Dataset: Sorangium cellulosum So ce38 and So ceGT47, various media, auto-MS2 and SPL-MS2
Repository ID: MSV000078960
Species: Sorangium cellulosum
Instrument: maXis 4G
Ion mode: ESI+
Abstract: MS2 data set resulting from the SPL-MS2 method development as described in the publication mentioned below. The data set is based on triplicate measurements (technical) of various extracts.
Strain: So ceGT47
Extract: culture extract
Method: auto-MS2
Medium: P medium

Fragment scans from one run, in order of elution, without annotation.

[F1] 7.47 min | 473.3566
306.280: 65 | 307.283: 17 | 323.305: 100 | 323.397: 4 | 324.309: 25 | 325.306: 3 | 329.676: 4 | 341.315: 15 | 365.319: 3 | 401.318: 3
419.328: 3

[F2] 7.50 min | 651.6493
147.076: 4 | 227.103: 4 | 244.130: 100 | 245.131: 15 | 246.133: 5 | 309.181: 37 | 310.185: 7 | 311.186: 4 | 343.195: 3 | 359.905: 4
380.253: 5 | 408.247: 8

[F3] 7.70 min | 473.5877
151.805: 5 | 306.279: 73 | 307.282: 17 | 323.184: 5 | 323.306: 100 | 324.288: 18 | 324.310: 25 | 325.314: 4 | 341.316: 56 | 342.321: 20
365.317: 11 | 401.313: 5 | 419.327: 14 | 420.323: 4 | 437.337: 4

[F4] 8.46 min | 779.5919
188.055: 3 | 206.063: 2 | 232.083: 5 | 236.111: 69 | 237.113: 9 | 238.106: 4 | 247.092: 2 | 275.087: 5 | 293.098: 80 | 293.131: 100
294.102: 7 | 294.135: 18 | 295.128: 4 | 311.109: 15 | 312.113: 4 | 326.211: 2 | 332.110: 5 | 380.163: 11 | 381.165: 2 | 382.168: 2
398.171: 7 | 399.175: 3 | 506.191: 11 | 524.208: 4 | 526.199: 2 | 542.213: 2 | 549.201: 3 | 567.211: 30 | 568.214: 12 | 569.216: 3
570.206: 2 | 585.221: 35 | 586.226: 12 | 587.222: 5 | 603.231: 2

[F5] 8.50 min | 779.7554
188.053: 5 | 229.151: 3 | 232.083: 3 | 236.111: 88 | 237.113: 9 | 238.108: 6 | 254.122: 3 | 265.140: 3 | 275.086: 7 | 293.098: 72
293.132: 100 | 294.099: 10 | 294.134: 20 | 295.132: 3 | 311.108: 22 | 312.114: 2 | 332.110: 2 | 350.119: 2 | 380.162: 22 | 381.166: 5
398.173: 8 | 399.183: 2 | 487.171: 3 | 488.177: 3 | 506.192: 5 | 507.199: 3 | 515.799: 3 | 549.201: 4 | 567.210: 23 | 568.213: 13
569.212: 3 | 585.221: 43 | 586.223: 14 | 587.223: 7 | 603.228: 3 | 686.342: 2

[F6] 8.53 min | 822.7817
188.057: 10 | 214.071: 3 | 220.080: 3 | 232.082: 3 | 236.110: 53 | 237.113: 11 | 275.088: 6 | 293.098: 89 | 293.132: 100 | 294.100: 11
294.134: 20 | 295.103: 3 | 295.130: 5 | 311.107: 21 | 332.107: 5 | 380.163: 11 | 381.166: 4 | 398.172: 10 | 399.177: 4 | 400.170: 3
506.194: 10 | 512.169: 6 | 524.204: 3 | 530.181: 10 | 542.216: 3 | 567.210: 45 | 568.213: 18 | 569.208: 7 | 585.220: 72 | 586.224: 23
587.223: 9 | 603.231: 10 | 604.235: 4 | 622.347: 7 | 622.850: 3 | 779.297: 3

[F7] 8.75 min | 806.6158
188.058: 4 | 188.091: 2 | 216.088: 7 | 236.111: 52 | 237.115: 11 | 238.108: 3 | 259.093: 5 | 277.103: 67 | 278.106: 7 | 293.101: 2
293.132: 100 | 294.134: 18 | 295.114: 9 | 297.125: 6 | 364.169: 10 | 365.174: 3 | 382.179: 22 | 383.180: 6 | 496.179: 2 | 508.211: 13
509.213: 4 | 514.188: 4 | 526.222: 3 | 551.217: 3 | 569.227: 67 | 570.229: 19 | 571.227: 7 | 572.226: 2 | 587.233: 5

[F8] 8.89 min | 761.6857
236.109: 3 | 236.165: 3 | 254.176: 12 | 266.175: 16 | 267.178: 4 | 293.132: 4 | 296.186: 17 | 297.189: 6 | 314.196: 38 | 315.199: 15
332.156: 2 | 332.206: 100 | 333.210: 25 | 428.776: 3 | 495.060: 3 | 540.236: 3 | 554.800: 3 | 584.325: 3 | 645.384: 3 | 650.204: 2
663.410: 7 | 664.411: 3 | 667.368: 2 | 671.820: 3 | 702.628: 3 | 705.248: 3 | 706.394: 3 | 710.109: 3 | 717.347: 3 | 735.913: 3
743.585: 3 | 747.870: 3

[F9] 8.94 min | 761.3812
236.165: 6 | 254.174: 13 | 266.175: 15 | 296.187: 16 | 297.185: 11 | 314.195: 39 | 315.197: 12 | 332.206: 100 | 333.209: 26

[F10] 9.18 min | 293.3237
236.111: 100 | 237.115: 17 | 238.106: 7 | 265.138: 12 | 266.141: 3

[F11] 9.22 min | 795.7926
236.111: 92 | 237.114: 15 | 238.108: 3 | 254.121: 2 | 293.132: 100 | 294.135: 17 | 295.129: 4 | 380.163: 18 | 381.166: 4 | 398.174: 26
399.177: 5

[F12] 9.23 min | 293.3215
208.118: 2 | 236.110: 100 | 236.137: 3 | 236.151: 3 | 237.113: 14 | 238.105: 7 | 265.137: 19 | 266.140: 2

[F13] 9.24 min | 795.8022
236.111: 81 | 237.114: 12 | 238.107: 4 | 254.120: 3 | 265.136: 3 | 293.132: 100 | 294.135: 17 | 295.130: 4 | 380.163: 21 | 381.165: 5
398.174: 39 | 399.177: 8 | 400.174: 2

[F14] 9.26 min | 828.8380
236.110: 82 | 237.113: 15 | 238.105: 8 | 250.124: 5 | 254.120: 3 | 265.137: 3 | 293.092: 3 | 293.132: 100 | 294.134: 14 | 295.127: 5
296.127: 3 | 307.147: 4 | 380.164: 16 | 381.166: 5 | 398.172: 29 | 399.179: 9 | 412.190: 3

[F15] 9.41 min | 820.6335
216.089: 6 | 250.127: 80 | 251.129: 15 | 277.103: 66 | 278.103: 8 | 279.108: 5 | 295.113: 9 | 307.148: 100 | 308.151: 18 | 309.150: 9
378.181: 5 | 396.194: 16 | 522.227: 12 | 523.227: 5 | 540.235: 5 | 583.241: 88 | 584.248: 30 | 585.245: 7 | 601.253: 11 | 645.340: 7
653.382: 5 | 666.359: 6 | 691.394: 7 | 696.326: 6 | 708.416: 5 | 717.354: 5 | 723.401: 5 | 726.633: 6 | 746.594: 6 | 769.638: 5
793.676: 5 | 801.964: 5 | 811.148: 5

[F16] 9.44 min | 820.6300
188.059: 4 | 216.086: 10 | 250.126: 53 | 251.130: 13 | 252.126: 4 | 268.135: 4 | 277.103: 56 | 278.106: 8 | 295.114: 17 | 296.116: 4
307.148: 100 | 308.151: 20 | 309.140: 7 | 378.184: 11 | 396.195: 11 | 397.200: 5 | 514.181: 5 | 522.226: 10 | 540.231: 4 | 565.233: 7
583.242: 76 | 584.245: 21 | 585.249: 6 | 586.247: 4 | 586.686: 4 | 601.252: 10 | 602.258: 4 | 649.371: 4 | 699.807: 6 | 716.761: 4
723.718: 4 | 766.403: 4 | 779.027: 5 | 780.248: 4 | 801.260: 4 | 806.434: 5

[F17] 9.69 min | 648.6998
250.126: 100 | 251.129: 14 | 252.124: 8 | 266.121: 8 | 267.128: 8 | 268.136: 12 | 278.121: 36 | 279.125: 6 | 296.130: 9 | 336.250: 6
354.188: 12 | 358.184: 6 | 370.184: 8 | 372.199: 16 | 382.182: 7 | 384.195: 8 | 396.199: 12 | 400.198: 12 | 402.207: 8 | 414.209: 11
418.204: 6 | 424.193: 7 | 442.204: 12 | 454.241: 7 | 460.215: 23 | 461.218: 8 | 558.304: 10 | 576.314: 21 | 594.324: 28 | 595.329: 11
612.334: 45 | 613.339: 18 | 614.337: 7 | 630.344: 62 | 631.346: 26 | 632.351: 7

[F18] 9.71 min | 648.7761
159.116: 6 | 250.126: 100 | 251.130: 18 | 252.121: 11 | 266.121: 15 | 267.127: 10 | 268.136: 11 | 278.120: 29 | 296.131: 9 | 354.190: 14
372.200: 23 | 373.200: 6 | 382.183: 8 | 384.197: 10 | 385.204: 7 | 396.197: 15 | 397.202: 6 | 400.191: 15 | 401.199: 7 | 402.208: 8
414.207: 17 | 418.205: 8 | 442.203: 13 | 460.216: 18 | 549.314: 6 | 558.302: 7 | 576.311: 17 | 577.315: 9 | 594.322: 26 | 595.325: 16
612.334: 33 | 613.337: 17 | 614.334: 6 | 630.345: 54 | 631.347: 27 | 632.347: 8

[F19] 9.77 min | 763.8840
236.111: 100 | 237.114: 15 | 238.107: 5 | 254.121: 5 | 293.132: 88 | 294.135: 17 | 295.129: 5 | 364.167: 2 | 382.179: 31 | 383.182: 9
384.179: 3

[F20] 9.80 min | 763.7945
236.111: 93 | 237.114: 16 | 238.108: 5 | 254.121: 6 | 265.137: 2 | 293.132: 100 | 294.134: 18 | 295.132: 5 | 382.179: 31 | 383.181: 9

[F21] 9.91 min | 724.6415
155.072: 73 | 173.079: 36 | 191.092: 27 | 241.108: 100 | 242.109: 25 | 250.127: 32 | 259.117: 83 | 260.119: 21 | 281.102: 16 | 307.147: 54
327.142: 30 | 328.146: 17 | 345.154: 79 | 363.165: 27 | 431.190: 27 | 453.172: 24 | 535.240: 17 | 539.204: 26 | 557.217: 19 | 586.521: 30
610.352: 24 | 643.257: 20

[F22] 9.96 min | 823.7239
250.126: 80 | 250.176: 3 | 251.129: 17 | 252.123: 5 | 307.147: 100 | 308.150: 23 | 309.147: 6 | 310.143: 3 | 311.145: 3 | 394.178: 20
395.182: 5 | 412.189: 29 | 413.191: 10 | 414.188: 3 | 646.641: 2

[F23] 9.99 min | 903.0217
236.111: 4 | 250.127: 63 | 251.130: 13 | 252.123: 4 | 268.136: 2 | 307.148: 100 | 308.151: 19 | 309.144: 6 | 394.179: 23 | 395.183: 4
412.190: 51 | 413.192: 11 | 414.188: 2

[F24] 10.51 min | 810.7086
155.070: 2 | 250.126: 82 | 251.129: 15 | 252.122: 4 | 259.117: 5 | 268.136: 4 | 279.155: 2 | 281.137: 2 | 298.270: 2 | 307.147: 100
308.151: 23 | 309.146: 13 | 310.153: 2 | 345.153: 5 | 378.184: 2 | 396.193: 43 | 397.196: 8 | 398.195: 4 | 415.212: 5 | 418.177: 4
419.179: 4 | 437.190: 4 | 453.165: 2 | 461.184: 3 | 779.002: 3

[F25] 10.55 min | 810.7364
155.072: 64 | 173.081: 17 | 241.107: 85 | 242.111: 20 | 250.127: 100 | 251.130: 24 | 259.118: 70 | 260.121: 25 | 277.130: 28 | 307.147: 72
308.150: 25 | 316.284: 34 | 317.291: 37 | 327.143: 39 | 328.144: 15 | 345.154: 74 | 346.160: 23 | 363.167: 20 | 396.193: 89 | 397.198: 17
413.182: 25 | 418.176: 59 | 431.190: 26 | 432.195: 21 | 432.262: 19 | 449.202: 17 | 453.170: 26 | 517.227: 18 | 539.207: 19 | 558.217: 18
625.245: 18

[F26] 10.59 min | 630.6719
249.119: 8 | 250.126: 100 | 251.130: 30 | 266.119: 7 | 267.126: 7 | 268.138: 19 | 278.120: 17 | 279.126: 8 | 281.192: 8 | 296.130: 8
309.185: 12 | 329.177: 10 | 372.162: 7 | 372.200: 10 | 398.215: 7 | 400.193: 10 | 412.192: 6 | 414.211: 9 | 418.203: 9 | 424.193: 6
442.204: 22 | 460.214: 54 | 461.215: 8 | 544.277: 6 | 558.302: 9 | 559.305: 7 | 576.312: 17 | 577.313: 10 | 594.322: 29 | 595.325: 23
612.333: 68 | 613.335: 30 | 614.334: 9

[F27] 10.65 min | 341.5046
154.122: 3 | 219.211: 3 | 294.279: 100 | 295.283: 19 | 306.276: 5 | 323.306: 18 | 324.289: 22 | 325.292: 3

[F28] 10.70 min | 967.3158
332.222: 2 | 360.217: 3 | 368.294: 2 | 378.227: 3 | 420.289: 2 | 438.299: 13 | 439.299: 3 | 456.311: 54 | 457.314: 16 | 458.316: 3
474.322: 100 | 475.325: 29 | 476.327: 5

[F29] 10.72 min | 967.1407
332.222: 2 | 360.217: 3 | 368.294: 2 | 378.225: 3 | 420.289: 2 | 438.300: 11 | 439.301: 4 | 456.311: 52 | 457.313: 16 | 458.316: 3
474.322: 100 | 475.325: 28 | 476.327: 4

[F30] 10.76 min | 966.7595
332.223: 3 | 360.217: 4 | 368.295: 2 | 378.227: 4 | 420.288: 3 | 438.299: 12 | 439.300: 4 | 456.310: 56 | 457.313: 17 | 458.315: 3
474.321: 100 | 475.324: 27 | 476.326: 5

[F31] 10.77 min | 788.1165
200.167: 3 | 203.147: 3 | 216.160: 6 | 217.194: 2 | 224.125: 4 | 231.176: 4 | 241.194: 3 | 262.145: 2 | 287.161: 4 | 296.258: 33
297.262: 5 | 298.218: 2 | 298.275: 3 | 299.275: 2 | 304.192: 2 | 314.267: 14 | 315.273: 4 | 324.199: 2 | 332.219: 7 | 350.235: 3
360.217: 5 | 368.295: 6 | 378.225: 5 | 394.311: 5 | 420.290: 3 | 438.298: 20 | 439.281: 7 | 439.301: 7 | 456.310: 62 | 457.312: 19
458.314: 6 | 460.211: 2 | 474.321: 100 | 475.323: 38 | 476.326: 7

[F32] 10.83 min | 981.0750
146.082: 6 | 256.155: 2 | 364.249: 4 | 392.244: 5 | 393.246: 2 | 470.325: 13 | 471.329: 5 | 488.336: 100 | 489.339: 36 | 490.342: 8

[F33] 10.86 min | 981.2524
146.082: 5 | 392.241: 3 | 393.247: 3 | 470.324: 14 | 471.330: 5 | 474.321: 3 | 488.336: 100 | 489.338: 40 | 490.343: 7 | 625.240: 2
966.624: 3

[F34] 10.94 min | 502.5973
147.119: 3 | 160.097: 100 | 161.099: 5 | 163.113: 4 | 172.098: 3 | 173.097: 4 | 185.135: 4 | 187.150: 12 | 189.127: 5 | 189.162: 7
197.134: 8 | 199.149: 4 | 202.108: 14 | 203.112: 7 | 207.102: 6 | 233.154: 6 | 270.170: 9 | 283.167: 3 | 293.227: 5 | 297.182: 3
308.183: 6 | 308.294: 12 | 310.204: 4 | 318.241: 5 | 343.188: 4 | 350.231: 4 | 360.251: 3 | 378.263: 45 | 379.265: 6 | 388.248: 6
396.323: 3 | 406.257: 28 | 407.264: 9 | 408.261: 4 | 484.341: 17 | 485.343: 9

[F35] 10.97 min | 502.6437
160.098: 100 | 161.100: 11 | 163.112: 5 | 171.117: 4 | 172.097: 3 | 173.134: 5 | 175.149: 4 | 183.066: 6 | 185.134: 3 | 187.148: 7
197.132: 5 | 201.164: 5 | 202.108: 20 | 202.169: 3 | 203.109: 4 | 205.159: 3 | 207.101: 6 | 215.143: 7 | 255.138: 3 | 255.175: 3
270.169: 13 | 271.177: 3 | 308.185: 4 | 310.200: 5 | 325.321: 6 | 336.217: 7 | 343.191: 5 | 350.234: 5 | 360.252: 5 | 378.263: 57
379.267: 14 | 406.258: 40 | 407.261: 10 | 466.332: 4 | 484.341: 21 | 485.343: 11

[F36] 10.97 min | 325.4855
236.110: 6 | 237.222: 5 | 266.248: 3 | 308.295: 100 | 309.298: 17

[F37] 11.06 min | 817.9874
160.097: 11 | 285.242: 7 | 325.322: 23 | 326.327: 9 | 378.266: 6 | 413.284: 5 | 427.239: 5 | 480.312: 4 | 484.346: 5 | 498.323: 4
502.351: 100 | 503.355: 42 | 504.355: 7 | 815.496: 4

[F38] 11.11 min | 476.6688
159.118: 7 | 169.104: 5 | 170.080: 5 | 172.121: 5 | 183.118: 7 | 187.148: 6 | 192.143: 5 | 195.176: 5 | 206.117: 11 | 209.132: 10
212.156: 5 | 215.176: 5 | 219.121: 5 | 224.130: 12 | 225.133: 6 | 225.162: 6 | 229.122: 5 | 234.148: 6 | 248.155: 6 | 250.146: 5
269.154: 5 | 280.155: 9 | 286.182: 6 | 302.174: 5 | 304.189: 8 | 332.225: 7 | 370.309: 22 | 371.313: 10 | 388.246: 9 | 397.329: 5
423.306: 10 | 440.315: 35 | 441.319: 25 | 458.325: 100 | 459.329: 48 | 460.332: 10

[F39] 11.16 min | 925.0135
224.129: 2 | 233.190: 3 | 287.162: 3 | 304.190: 3 | 309.243: 4 | 370.310: 4 | 396.326: 4 | 422.304: 2 | 440.314: 10 | 441.301: 10
442.302: 3 | 450.261: 5 | 458.326: 78 | 459.328: 26 | 460.333: 4 | 476.336: 100 | 477.339: 37 | 478.343: 7

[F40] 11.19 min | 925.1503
225.132: 3 | 233.189: 4 | 241.254: 2 | 242.140: 2 | 243.110: 3 | 287.163: 2 | 304.191: 3 | 309.239: 3 | 313.246: 2 | 322.204: 4
332.226: 2 | 350.232: 4 | 396.323: 2 | 423.291: 2 | 440.315: 8 | 441.301: 7 | 442.302: 3 | 450.263: 4 | 458.325: 72 | 459.328: 23
460.330: 7 | 476.336: 100 | 477.339: 33 | 478.344: 4 | 490.355: 2 | 516.370: 35 | 517.373: 11 | 518.376: 5 | 552.470: 2 | 720.631: 2
816.446: 2 | 909.984: 2 | 914.971: 3 | 920.489: 2
